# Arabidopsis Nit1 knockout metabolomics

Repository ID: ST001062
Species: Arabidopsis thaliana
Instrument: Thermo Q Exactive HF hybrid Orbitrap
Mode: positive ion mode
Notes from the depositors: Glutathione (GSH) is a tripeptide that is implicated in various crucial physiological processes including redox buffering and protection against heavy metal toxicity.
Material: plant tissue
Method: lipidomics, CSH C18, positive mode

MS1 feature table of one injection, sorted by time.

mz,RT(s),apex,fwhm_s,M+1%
817.6846,601,8.7e5,3,60
779.6686,601,6.5e5,4,-
149.0200,603,6.1e5,5,-
851.7110,604,1.6e6,3,50
839.6690,604,1.2e6,4,66
381.3519,604,1.1e6,5,36
893.7004,604,5.4e5,3,-
846.7556,604,4.3e6,3,60
903.7423,604,2.8e6,6,64
942.8502,604,5.4e5,5,60
710.6818,605,6.3e5,3,71
709.5905,605,5.6e6,4,54
774.7131,605,1.5e6,4,64
687.6089,605,1.3e6,4,51
670.6504,605,1.2e6,5,57
214.1014,605,1.1e6,6,-
327.3050,605,6.2e5,4,37
1010.8911,605,5.2e5,6,85
141.0006,606,4.2e6,15,-
214.1056,606,6.5e5,31,-
247.1668,607,5.7e5,70,-
1016.8364,607,1.9e6,5,27
721.6610,607,1.3e6,3,-
685.5819,607,9.7e5,5,12
385.3744,607,9.3e5,4,-
739.5806,607,6.7e5,5,44
163.1483,607,5.2e5,3,-
690.6199,608,1.2e6,3,55
680.6257,608,5.0e6,5,-
684.5784,608,3.5e6,5,-
1022.8916,608,3.2e6,3,73
203.1797,608,1.9e6,4,-
299.2737,608,1.7e6,4,26
747.6086,608,1.6e6,3,58
1019.7848,608,1.4e6,5,90
931.7648,608,1.3e6,4,-
1027.8469,608,1.2e6,5,84
339.3051,608,1.1e6,3,10
217.1952,608,9.6e5,5,-
219.2111,608,9.4e5,4,-
245.2268,608,8.1e5,4,-
762.7135,608,8.0e5,3,55
205.1955,608,8.0e5,4,-
177.1641,608,7.9e5,3,-
994.8859,608,7.8e5,2,61
191.1796,608,7.7e5,2,-
271.2424,608,7.6e5,5,-
231.2109,608,6.4e5,3,-
784.5489,608,5.8e5,6,51
747.6821,608,5.7e5,3,21
193.1955,608,5.6e5,2,-
929.7583,610,5.0e6,4,62
681.6339,610,2.6e6,5,50
160.0759,610,8.6e5,4,11
686.6460,612,4.0e6,4,43
756.7256,612,5.4e5,3,52
216.9231,612,5.3e5,8,-
214.0741,612,6.1e5,12,-
759.6847,613,1.7e6,3,52
413.2667,613,1.7e6,8,28
754.7295,613,2.5e6,3,67
795.7362,613,6.9e5,3,64
964.8497,613,5.2e5,4,-
141.0006,613,4.5e6,29,-
425.8019,613,7.2e5,5,62
950.8186,614,9.3e5,5,72
999.8129,615,1.4e6,3,66
749.6245,615,7.6e5,3,66
814.7447,615,5.8e5,4,61
994.8584,616,3.0e6,4,73
675.6091,618,1.5e6,6,57
160.0230,618,6.6e5,100,-
173.1555,619,2.5e6,4,17
845.7162,619,2.0e6,4,57
173.1604,619,1.6e6,4,-
713.5638,619,1.5e6,5,47
173.4064,619,1.3e6,4,-
257.2266,619,1.2e6,5,11
243.2110,619,1.2e6,3,-
1071.9859,619,1.1e6,3,93
161.1326,619,1.1e6,4,-
147.1171,619,1.1e6,2,-
299.2736,619,1.1e6,5,34
710.6818,619,1.0e6,4,-
175.1484,619,8.9e5,5,-
1005.8046,619,8.6e5,3,64
173.4112,619,8.6e5,4,-
327.3049,619,8.3e5,5,-
135.1170,619,8.2e5,4,-
271.2423,619,7.4e5,6,-
149.1327,619,6.2e5,7,-
719.6478,619,5.2e5,3,-
313.2895,619,5.2e5,3,-
297.2581,619,1.2e6,4,-
285.2580,619,1.1e6,6,-
808.5500,620,1.2e6,5,44
711.6832,620,6.5e5,7,-
177.1641,620,5.3e5,5,-
666.6189,621,8.2e5,5,45
964.8127,621,6.0e5,4,79
369.3522,621,1.1e6,5,33
217.1952,621,1.1e6,5,-
205.1955,621,8.7e5,5,-
163.1483,621,5.4e5,5,-
709.6608,621,5.4e5,4,-
214.1019,621,1.5e6,17,-
404.7785,622,6.2e5,5,41
203.1797,622,2.0e6,5,-
191.1796,622,1.3e6,5,17
367.3363,622,7.6e5,5,30
477.4462,624,3.0e6,3,38
853.7270,624,2.3e6,3,64
750.7133,624,2.3e6,3,56
209.0811,624,1.4e6,4,-
411.4006,624,1.2e6,3,41
755.6688,624,1.2e6,3,63
191.0706,624,1.1e6,4,-
680.6212,624,6.0e5,4,-
167.0341,624,5.7e5,15,-
424.7943,624,5.4e5,4,51
879.7426,625,2.9e6,3,54
413.2667,625,1.9e6,7,29
216.9231,625,6.5e5,7,-
150.0269,626,4.2e6,12,-
324.2173,626,7.6e5,9,23
836.7292,626,9.7e5,4,55
131.1626,627,2.5e6,10,-
163.1330,627,1.9e6,28,-
323.1970,628,5.5e5,7,-
920.8594,628,9.8e5,3,68
992.8835,628,7.4e5,4,80
712.6977,628,6.7e5,3,64
905.7582,628,3.2e6,7,67
947.7465,628,6.0e5,4,48
279.1455,628,5.6e5,8,-
711.6064,630,5.5e6,5,54
131.1629,630,2.2e6,2,-
689.6244,630,1.3e6,3,-
327.3049,630,1.1e6,3,29
690.6275,630,9.8e5,3,-
996.8974,630,9.8e5,3,60
311.2736,630,7.4e5,3,-
313.2894,630,6.6e5,4,-
413.8017,630,6.1e5,6,47
840.7603,630,5.4e5,3,84
392.7784,630,5.1e5,3,-
299.2737,631,1.4e6,4,-
395.3675,631,6.7e5,4,-
393.2913,631,5.2e5,16,-
203.1797,631,1.4e6,4,-
339.3052,631,6.6e5,4,16
285.2581,631,5.5e5,4,-
231.2109,631,5.2e5,5,-
694.6510,632,3.5e6,4,50
219.2110,632,6.4e5,4,-
685.5905,632,4.5e6,5,54
425.4057,632,2.2e6,4,-
699.6060,632,1.6e6,4,46
279.2320,632,1.1e6,4,-
217.1952,632,7.6e5,4,-
245.2268,632,6.5e5,4,-
723.6759,632,6.4e5,4,-
399.3991,632,6.4e5,3,32
271.2424,632,6.4e5,4,-
205.1955,632,5.7e5,4,-
149.1327,632,5.6e5,4,-
677.6243,632,5.4e5,4,-
952.8342,634,3.0e6,5,73
957.7894,634,1.2e6,4,60
880.7919,636,4.5e6,4,76
698.6827,636,1.2e6,4,48
885.7474,636,9.2e5,3,69
790.7447,637,1.8e6,4,56
216.9230,637,6.4e5,10,-
795.7007,637,5.5e5,4,76
131.1625,637,2.5e6,10,6
159.0305,638,1.1e6,15,-
214.1057,638,8.3e5,4,-
413.2667,639,1.7e6,8,-
409.3833,639,1.7e6,5,32
816.7605,639,1.6e6,4,-
817.7638,639,1.3e6,4,34
787.7160,639,9.4e5,3,65
821.7154,639,6.5e5,4,81
1022.8913,640,4.0e6,3,82
1027.8461,640,1.9e6,3,75
782.7609,640,1.6e6,4,55
209.0810,640,1.6e6,3,11
749.6241,640,1.5e6,3,56
191.0705,640,1.2e6,3,-
392.7784,640,1.0e6,5,37
410.7785,640,1.0e6,5,59
978.8496,640,6.3e5,3,55
847.7313,640,3.3e6,3,59
425.8019,640,6.0e5,5,-
820.5499,640,5.2e5,3,49
784.5497,640,1.3e6,4,56
395.3676,640,8.8e5,10,29
327.3049,640,5.5e5,7,-
132.1384,641,6.1e5,44,-
